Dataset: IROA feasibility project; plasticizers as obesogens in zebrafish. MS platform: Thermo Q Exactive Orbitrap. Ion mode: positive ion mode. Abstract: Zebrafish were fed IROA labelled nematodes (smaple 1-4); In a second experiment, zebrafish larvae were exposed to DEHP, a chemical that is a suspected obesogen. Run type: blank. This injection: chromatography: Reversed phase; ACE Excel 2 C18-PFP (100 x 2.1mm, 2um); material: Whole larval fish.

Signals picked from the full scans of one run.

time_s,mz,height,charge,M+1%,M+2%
602,230.175,2.4e5,1,11,-
602,155.106,1.6e5,1,11,-
602,212.164,1.3e5,1,13,-
602,209.115,8.9e4,-,-,-
602,133.101,6.1e4,-,-,-
602,102.005,5.1e4,-,-,-
602,427.231,3.7e4,-,-,-
603,265.082,1.2e5,1,13,-
603,109.101,4.4e4,-,-,-
603,141.071,4.2e4,-,-,-
603,119.086,6.0e4,-,-,-
603,203.081,4.2e4,-,-,-
603,187.133,6.8e4,-,-,-
604,116.071,4.7e4,-,-,-
604,162.076,1.8e5,-,-,-
604,223.169,1.5e5,1,13,-
604,216.195,9.4e4,-,-,-
604,238.178,7.7e4,-,-,-
604,349.257,4.5e4,-,-,-
604,195.161,4.1e4,-,-,-
604,171.005,4.0e4,-,-,-
604,119.013,4.0e4,-,-,-
604,342.263,3.9e4,-,-,-
605,82.022,2.0e5,-,-,-
605,263.161,1.3e5,1,17,-
605,90.548,8.7e4,-,-,-
605,353.222,6.1e4,1,25,-
605,158.190,5.3e4,-,-,-
605,82.019,3.8e4,-,-,-
605,232.154,9.3e4,1,13,-
605,103.037,6.4e4,-,-,-
605,106.029,5.9e4,-,-,-
605,97.065,5.1e4,-,-,-
605,260.185,3.7e4,-,-,-
605,237.109,2.4e5,1,10,-
605,307.092,8.5e4,1,17,-
605,215.127,6.7e4,-,-,-
605,113.017,5.2e4,-,-,-
606,123.040,4.6e4,-,-,-
606,385.182,6.1e4,1,19,-
606,183.101,4.8e4,-,-,-
606,313.162,4.4e4,-,-,-
606,339.120,3.9e4,-,-,-
607,90.505,8.2e4,-,-,-
607,377.185,1.8e5,1,25,-
607,186.019,6.7e4,-,-,-
608,90.502,8.0e4,-,-,-
608,82.022,2.0e5,-,-,-
608,295.151,1.0e5,1,18,-
608,225.112,6.8e4,-,-,-
608,83.038,3.8e4,-,-,-
608,255.158,4.1e4,-,-,-
608,89.507,1.7e5,-,-,-
609,162.076,1.6e5,-,-,-
609,83.536,7.6e4,-,-,-
609,144.992,4.5e4,-,-,-
609,256.154,4.3e4,-,-,-
610,82.022,2.1e5,-,-,-
610,323.145,1.6e5,1,14,-
610,91.524,1.0e5,-,-,-
610,90.550,7.1e4,-,-,-
610,339.120,4.1e4,-,-,-
610,70.514,4.1e4,-,-,-
610,73.532,7.7e4,-,-,-
610,353.156,4.5e4,-,-,-
610,318.190,4.9e4,-,-,-
611,311.146,2.2e5,1,17,-
611,191.164,2.8e5,1,12,-
611,381.187,5.6e4,1,17,-
612,353.193,5.6e4,1,19,-
612,130.509,4.0e4,-,-,-
614,171.138,6.6e4,-,-,-
614,83.517,7.6e4,-,-,-
614,369.189,7.8e4,1,20,-
614,114.017,3.9e4,-,-,-
615,89.507,1.7e5,-,-,-
615,82.022,1.9e5,-,-,-
615,102.061,1.0e5,-,-,-
615,349.257,4.2e4,-,-,-
615,173.117,4.4e4,-,-,-
615,89.507,1.7e5,-,-,-
615,313.162,6.0e4,-,-,-
616,337.161,6.0e4,1,23,-
616,83.517,7.6e4,-,-,-
616,130.522,5.4e4,-,-,-
616,90.521,6.0e4,-,-,-
616,216.195,4.9e4,-,-,-
617,90.504,7.5e4,-,-,-
618,295.151,8.7e4,1,20,-
618,397.183,4.8e4,1,21,-
618,221.092,8.1e4,-,-,-
618,90.507,7.5e4,-,-,-
618,152.947,5.9e4,-,-,-
618,239.164,5.2e4,-,-,-
619,156.042,1.5e5,-,-,-
619,102.008,9.0e4,-,-,-
619,83.038,4.7e4,-,-,-
619,73.532,7.3e4,-,-,-
619,279.156,4.0e4,-,-,-
619,96.526,4.1e4,-,-,-
620,82.022,1.9e5,-,-,-
620,165.091,6.0e4,-,-,-
620,147.080,4.9e4,-,-,-
620,306.190,4.0e4,-,-,-
620,119.086,7.8e4,-,-,-
620,83.037,5.4e4,-,-,-
620,327.120,4.6e4,-,-,-
620,500.379,9.3e4,-,-,-
620,237.147,5.8e4,-,-,-
620,104.532,4.3e4,-,-,-
621,111.522,7.4e4,-,-,-
621,83.517,6.9e4,-,-,-
621,99.014,5.9e4,-,-,-
621,90.507,6.1e4,-,-,-
621,90.550,6.0e4,-,-,-
621,171.138,4.4e4,-,-,-
621,82.019,4.1e4,-,-,-
621,228.159,3.7e4,-,-,-
622,89.507,1.6e5,-,-,-
622,227.128,5.6e4,-,-,-
622,83.517,7.8e4,-,-,-
622,211.133,6.0e4,-,-,-
622,90.506,7.0e4,-,-,-
622,353.155,3.8e4,1,14,-
623,82.022,2.1e5,-,-,-
623,83.517,7.3e4,-,-,-
623,89.507,1.6e5,-,-,-
623,269.135,5.5e4,-,-,-
623,277.128,7.9e4,-,-,-
623,261.087,4.1e4,-,-,-
624,381.188,8.1e4,1,25,-
624,317.149,6.4e4,1,21,-
624,387.274,7.6e4,1,21,-
624,427.264,6.3e4,1,26,-
624,291.216,1.5e5,1,15,-
624,308.243,7.5e4,1,20,-
625,83.517,6.5e4,-,-,-
625,313.199,1.1e5,1,16,-
626,89.507,1.7e5,-,-,-
626,258.169,6.4e4,-,-,-
626,263.125,4.5e4,-,-,-
626,241.142,3.9e4,-,-,-
627,311.182,4.7e4,-,-,-
627,157.122,4.5e4,-,-,-
627,82.022,1.9e5,-,-,-
627,169.075,9.5e4,2,19,-
627,83.517,7.5e4,-,-,-
627,217.144,1.8e5,1,14,-
627,369.189,1.4e5,1,24,-
627,199.133,1.2e5,1,11,-
627,293.135,4.0e4,-,-,-
627,153.127,4.0e4,-,-,-
627,181.122,7.3e4,-,-,-
628,99.014,5.6e4,-,-,-
628,97.534,4.9e4,-,-,-
628,70.514,3.8e4,-,-,-
628,311.146,2.0e5,-,-,-
628,123.080,1.8e5,-,-,-
628,237.109,6.8e4,-,-,-
629,222.119,5.4e4,2,22,-
629,427.264,2.7e5,1,25,6
629,405.285,1.8e5,1,24,-
629,242.632,5.2e4,2,29,-
629,295.151,6.6e4,1,21,-
629,229.143,5.7e4,-,-,-
629,99.014,5.5e4,-,-,-
630,90.507,6.1e4,-,-,-
630,90.548,7.3e4,-,-,-
630,173.117,4.9e4,-,-,-
630,82.022,2.1e5,-,-,-
630,147.062,4.9e4,-,-,-
631,155.106,2.6e5,1,12,-
631,387.274,8.8e4,-,-,-
631,73.532,7.4e4,-,-,-
632,102.006,9.5e4,-,-,-
632,90.504,7.4e4,-,-,-
632,83.517,7.7e4,-,-,-
632,311.146,1.7e5,1,17,-
632,385.183,5.9e4,1,17,-
632,237.147,3.7e4,-,-,-
633,178.112,7.3e4,-,-,-
633,293.135,5.1e4,1,17,-
633,89.507,1.6e5,-,-,-
633,73.532,6.9e4,-,-,-
633,99.014,5.3e4,-,-,-
634,369.189,1.1e5,1,21,-
634,119.086,7.3e4,-,-,-
634,90.506,6.3e4,-,-,-
634,102.062,7.3e4,-,-,-
635,182.599,8.1e4,-,-,-
635,162.086,4.4e4,-,-,-
635,88.023,1.9e5,-,-,-
635,121.065,4.4e4,-,-,-
635,83.517,6.4e4,-,-,-
635,162.008,4.0e4,-,-,-
635,90.507,6.4e4,-,-,-
636,70.514,3.8e4,-,-,-
636,387.274,1.5e5,1,19,-
636,405.285,9.6e4,1,25,-
636,195.137,9.3e4,1,12,-
636,222.119,7.9e4,2,28,-
636,422.311,6.1e4,1,25,-
636,281.077,5.6e4,-,-,-
636,242.632,5.0e4,2,28,-
636,89.507,1.7e5,-,-,-
636,235.130,1.4e5,1,15,-
636,213.148,1.3e5,-,-,-
636,139.111,7.3e4,-,-,-
636,301.163,5.0e4,-,-,-
637,230.174,1.3e5,1,16,-
637,318.189,9.2e4,-,-,-
637,99.044,3.9e4,-,-,-
637,323.145,2.4e5,1,16,-
637,90.506,5.7e4,-,-,-
637,311.146,9.5e4,1,16,-
637,131.533,5.6e4,-,-,-
637,339.120,4.7e4,-,-,-
637,311.182,4.6e4,-,-,-
638,83.517,8.0e4,-,-,-
638,83.037,4.3e4,-,-,-
638,82.022,1.9e5,-,-,-
638,209.154,1.1e5,1,14,-
638,249.145,4.6e4,-,-,-
639,153.091,5.4e4,-,-,-
639,83.517,6.5e4,-,-,-
639,90.549,7.3e4,-,-,-
639,73.532,6.8e4,-,-,-
639,214.180,4.5e4,-,-,-
640,601.187,4.6e4,1,38,-
640,155.143,5.4e4,-,-,-
640,70.514,4.1e4,-,-,-
640,82.022,1.8e5,-,-,-
640,73.532,6.1e4,-,-,-
641,83.037,3.8e4,-,-,-
641,237.087,1.4e5,1,11,-
641,102.061,9.2e4,-,-,-
641,215.127,5.3e4,-,-,-
641,193.973,4.8e4,-,-,-
642,73.532,6.9e4,-,-,-
642,167.070,1.0e5,-,-,-
642,99.014,5.4e4,-,-,-
643,89.507,1.3e5,-,-,-
643,90.506,7.0e4,-,-,-
643,199.180,1.1e5,1,14,-
644,327.141,7.9e4,1,14,-
644,83.517,7.1e4,-,-,-
644,381.188,5.0e4,1,26,-
644,355.115,3.9e4,-,-,-
644,210.185,3.7e4,-,-,-
644,89.507,1.5e5,-,-,-
644,295.151,4.6e4,-,-,-
644,245.165,4.2e4,-,-,-
644,236.162,4.6e4,-,-,-
645,102.007,8.5e4,-,-,-
645,90.506,6.8e4,-,-,-
645,90.503,6.4e4,-,-,-
645,82.022,1.7e5,-,-,-
645,558.418,8.4e4,1,33,-
645,201.148,5.7e4,-,-,-
646,263.162,3.8e4,-,-,-
646,227.164,6.4e4,-,-,-
646,243.158,6.0e4,-,-,-
647,102.062,8.1e4,-,-,-
647,83.517,5.9e4,-,-,-
647,311.146,1.3e5,1,15,-
647,82.022,1.8e5,-,-,-
648,102.007,8.7e4,-,-,-
648,109.065,4.4e4,-,-,-
648,89.507,1.4e5,-,-,-
648,90.507,7.6e4,-,-,-
648,151.112,6.4e4,-,-,-
648,265.177,4.8e4,-,-,-
648,343.114,3.9e4,-,-,-
648,327.141,2.3e5,1,17,-
649,365.192,4.9e4,1,23,-
649,211.133,4.6e4,-,-,-
649,321.166,3.9e4,-,-,-
649,89.507,1.4e5,-,-,-
649,339.140,1.2e5,1,20,-
649,83.517,6.6e4,-,-,-
650,90.507,6.8e4,-,-,-
651,325.161,5.1e4,1,10,-
652,82.022,1.7e5,-,-,-
652,73.532,6.5e4,-,-,-
652,90.507,5.9e4,-,-,-
652,88.023,1.8e5,-,-,-
652,427.264,3.9e4,-,-,-
653,123.117,4.1e4,-,-,-
653,115.047,2.8e5,-,-,-
653,261.087,2.2e5,1,17,-
653,148.550,2.2e5,-,-,-
653,136.062,2.1e5,-,-,-
653,276.118,1.9e5,1,14,-
653,127.056,1.8e5,-,-,-
653,311.128,1.6e5,1,14,-
653,215.578,1.6e5,2,17,-
653,127.571,8.9e4,-,-,-
653,198.104,8.3e4,-,-,-
653,171.589,6.4e4,-,-,-
653,529.249,5.9e4,1,26,-
653,179.539,5.1e4,-,-,-
653,223.169,4.8e4,-,-,-
653,357.141,4.7e4,1,34,-
653,198.074,4.5e4,-,-,-
653,169.063,2.1e5,2,19,-
653,507.266,2.1e5,1,27,3
653,106.041,1.6e5,-,-,-
653,199.108,1.6e5,-,-,-
653,352.154,9.3e4,1,25,-
653,334.185,8.2e4,-,-,-
653,131.084,7.7e4,-,-,-
653,193.583,7.0e4,-,-,-
653,296.090,5.6e4,-,-,-
653,118.566,4.0e4,-,-,-
653,133.099,3.8e4,-,-,-
653,102.509,3.7e4,-,-,-
653,124.052,3.6e5,-,-,-
653,255.065,1.2e5,1,13,-
653,147.570,1.1e5,-,-,-
653,157.555,8.7e4,-,-,-
653,134.540,6.6e4,-,-,-
653,501.245,4.7e4,-,-,-
653,277.211,4.4e4,-,-,-
653,329.137,4.2e4,-,-,-
653,124.554,3.6e4,-,-,-
654,181.122,4.4e4,-,-,-
654,128.551,4.0e4,-,-,-
654,108.536,3.7e4,-,-,-
654,467.093,5.4e4,1,28,-
654,369.188,1.2e5,-,-,-
654,90.507,6.9e4,-,-,-
655,73.532,7.1e4,-,-,-
655,82.537,3.4e5,-,-,-
655,89.507,1.3e5,-,-,-
656,163.075,6.7e4,1,15,-
656,171.138,4.8e4,-,-,-
656,227.128,4.0e4,-,-,-
656,261.109,1.8e5,1,14,-
656,239.127,5.5e4,-,-,-
657,353.228,2.8e5,1,21,-
657,293.135,7.9e4,1,16,-
657,163.111,7.5e4,1,12,-
657,348.275,5.0e4,1,23,-
657,133.101,3.8e4,-,-,-
658,205.614,2.7e5,2,21,-
658,313.236,2.4e5,1,20,-
658,268.225,2.3e5,1,16,-
658,226.127,1.5e5,2,28,-
658,207.136,6.0e4,-,-,-
658,288.179,3.7e4,-,-,-
658,167.143,3.8e4,-,-,-
658,185.153,7.7e4,1,12,-
658,90.548,6.3e4,-,-,-
659,309.167,4.4e4,-,-,-
659,125.096,4.3e4,-,-,-
659,371.239,6.0e4,1,20,-
659,366.283,1.0e5,1,23,-
660,202.216,3.3e5,1,15,-
660,349.257,5.3e4,-,-,-
660,385.183,1.0e5,1,18,-
660,213.148,7.1e4,-,-,-
660,176.083,4.8e4,-,-,-
660,231.158,1.3e5,1,14,-
660,102.006,8.5e4,-,-,-
660,83.517,6.4e4,-,-,-
660,166.112,4.9e4,-,-,-
661,88.076,1.7e5,1,6,-
661,253.104,8.1e4,-,-,-
661,387.274,5.4e4,1,25,-
661,327.141,2.6e5,1,16,-
661,322.186,4.0e4,-,-,-
661,343.114,4.3e4,-,-,-
662,369.189,5.0e4,1,23,-
662,104.532,3.9e4,-,-,-
662,200.073,4.0e4,-,-,-
663,99.014,5.1e4,-,-,-
663,163.075,6.7e4,-,-,-
663,261.109,3.3e5,1,14,-
663,239.127,1.2e5,1,14,-
663,102.063,6.4e4,-,-,-
663,90.550,4.9e4,-,-,-
663,89.507,1.4e5,-,-,-
663,341.157,5.8e4,-,-,-
664,195.065,5.2e4,-,-,-
664,222.119,7.6e4,-,-,-
665,163.039,8.6e4,1,11,-
665,353.228,3.0e5,1,22,-
665,313.236,2.9e5,1,20,-
665,205.614,2.8e5,2,22,-
665,295.227,2.4e5,1,21,-
665,385.183,1.5e5,1,19,-
665,322.186,8.5e4,-,-,-
665,284.961,5.4e4,-,-,-
665,226.127,1.4e5,2,24,-
665,348.274,5.4e4,-,-,-
665,286.958,5.0e4,-,-,-
666,243.158,4.5e4,-,-,-
666,343.114,4.5e4,1,12,-
666,427.264,3.6e5,1,22,5
666,405.285,1.8e5,1,26,-
